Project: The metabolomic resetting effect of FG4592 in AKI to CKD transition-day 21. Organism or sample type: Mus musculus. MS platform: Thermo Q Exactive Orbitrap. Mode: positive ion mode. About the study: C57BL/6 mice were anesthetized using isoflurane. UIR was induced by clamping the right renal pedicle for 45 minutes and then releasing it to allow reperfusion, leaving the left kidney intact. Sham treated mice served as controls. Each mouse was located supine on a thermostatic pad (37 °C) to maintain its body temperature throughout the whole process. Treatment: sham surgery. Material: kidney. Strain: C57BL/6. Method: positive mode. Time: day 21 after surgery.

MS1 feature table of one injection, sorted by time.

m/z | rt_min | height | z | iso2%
295.2 | 13.66 | 4.1e5 | - | -
91.5 | 13.66 | 3.6e5 | - | -
209.2 | 13.66 | 2.8e5 | - | -
161.0 | 13.66 | 2.0e5 | - | -
287.1 | 13.66 | 2.0e5 | - | -
116.1 | 13.69 | 2.1e6 | - | -
546.4 | 13.69 | 1.1e6 | - | -
90.5 | 13.69 | 9.5e5 | - | -
341.3 | 13.69 | 5.8e5 | - | -
469.3 | 13.69 | 5.4e5 | - | -
573.5 | 13.69 | 5.0e5 | - | -
199.2 | 13.69 | 4.6e5 | - | -
146.1 | 13.69 | 3.2e5 | - | -
143.0 | 13.69 | 3.0e5 | - | -
198.2 | 13.69 | 2.5e5 | - | -
289.3 | 13.69 | 2.4e5 | - | -
186.1 | 13.69 | 2.3e5 | - | -
109.0 | 13.69 | 2.1e5 | - | -
256.3 | 13.71 | 3.3e6 | 1 | -
426.4 | 13.71 | 2.6e6 | - | -
516.4 | 13.71 | 1.5e6 | 1 | -
191.1 | 13.71 | 1.2e6 | - | -
681.3 | 13.71 | 9.9e5 | 1 | -
226.0 | 13.71 | 8.1e5 | - | -
468.3 | 13.71 | 7.6e5 | - | -
451.3 | 13.71 | 7.6e5 | - | -
827.4 | 13.71 | 4.9e5 | 1 | -
470.3 | 13.71 | 2.9e5 | - | -
747.4 | 13.74 | 3.6e5 | - | -
174.1 | 13.74 | 3.4e5 | - | -
791.4 | 13.74 | 2.9e5 | 1 | -
183.1 | 13.74 | 2.9e5 | - | -
594.4 | 13.74 | 2.2e5 | - | -
385.3 | 13.74 | 2.1e5 | - | -
567.4 | 13.74 | 2.1e5 | - | -
104.1 | 13.76 | 1.9e6 | - | -
542.3 | 13.76 | 9.4e5 | - | -
141.1 | 13.76 | 5.0e5 | - | -
688.4 | 13.76 | 4.0e5 | - | -
180.1 | 13.76 | 3.2e5 | - | -
583.4 | 13.76 | 2.1e5 | - | -
132.1 | 13.79 | 2.1e6 | - | -
503.3 | 13.79 | 1.2e6 | - | -
288.3 | 13.79 | 9.0e5 | 1 | -
342.3 | 13.79 | 8.6e5 | - | -
151.1 | 13.79 | 5.0e5 | - | -
130.1 | 13.79 | 4.6e5 | - | -
304.3 | 13.79 | 3.8e5 | - | -
801.7 | 13.79 | 3.5e5 | - | -
800.6 | 13.79 | 3.3e5 | - | -
122.1 | 13.79 | 2.7e5 | - | -
163.1 | 13.79 | 1.9e5 | - | -
452.3 | 13.81 | 2.6e6 | 1 | -
142.0 | 13.81 | 2.1e6 | 1 | -
219.2 | 13.81 | 9.1e5 | - | -
664.3 | 13.81 | 7.4e5 | - | -
575.5 | 13.81 | 5.5e5 | - | -
278.2 | 13.81 | 3.3e5 | - | -
275.2 | 13.81 | 2.9e5 | - | -
593.3 | 13.81 | 2.1e5 | - | -
111.1 | 13.84 | 2.0e6 | - | -
207.0 | 13.84 | 1.4e6 | - | -
170.2 | 13.84 | 1.0e6 | - | -
209.0 | 13.84 | 6.4e5 | - | -
193.2 | 13.84 | 5.0e5 | - | -
490.4 | 13.84 | 5.0e5 | - | -
494.3 | 13.84 | 4.9e5 | - | -
119.1 | 13.84 | 4.7e5 | - | -
688.5 | 13.84 | 3.5e5 | - | -
154.1 | 13.84 | 2.9e5 | - | -
468.4 | 13.84 | 2.7e5 | - | -
154.1 | 13.84 | 2.6e5 | - | -
414.4 | 13.87 | 2.3e6 | 1 | -
398.4 | 13.87 | 2.1e6 | 1 | -
432.2 | 13.87 | 7.7e5 | - | -
518.3 | 13.87 | 6.5e5 | 1 | -
714.5 | 13.87 | 5.8e5 | - | -
186.2 | 13.87 | 5.2e5 | - | -
354.4 | 13.87 | 5.1e5 | - | -
746.6 | 13.87 | 4.2e5 | 1 | -
293.2 | 13.87 | 3.8e5 | - | -
163.0 | 13.87 | 3.0e5 | - | -
370.4 | 13.87 | 2.9e5 | - | -
182.0 | 13.87 | 2.2e5 | - | -
142.1 | 13.87 | 1.9e5 | - | -
446.4 | 13.89 | 2.1e6 | - | -
137.0 | 13.89 | 1.3e6 | 1 | -
658.3 | 13.89 | 1.1e6 | 1 | -
114.1 | 13.89 | 9.1e5 | - | -
368.4 | 13.89 | 8.6e5 | - | -
183.1 | 13.89 | 3.9e5 | - | -
774.6 | 13.89 | 3.3e5 | 1 | -
158.1 | 13.89 | 3.2e5 | - | -
222.0 | 13.89 | 2.3e5 | - | -
135.1 | 13.89 | 2.0e5 | - | -
145.0 | 13.92 | 3.0e6 | - | -
132.1 | 13.92 | 1.9e6 | - | -
548.3 | 13.92 | 1.6e6 | - | -
166.1 | 13.92 | 1.5e6 | - | -
136.1 | 13.92 | 1.4e6 | - | -
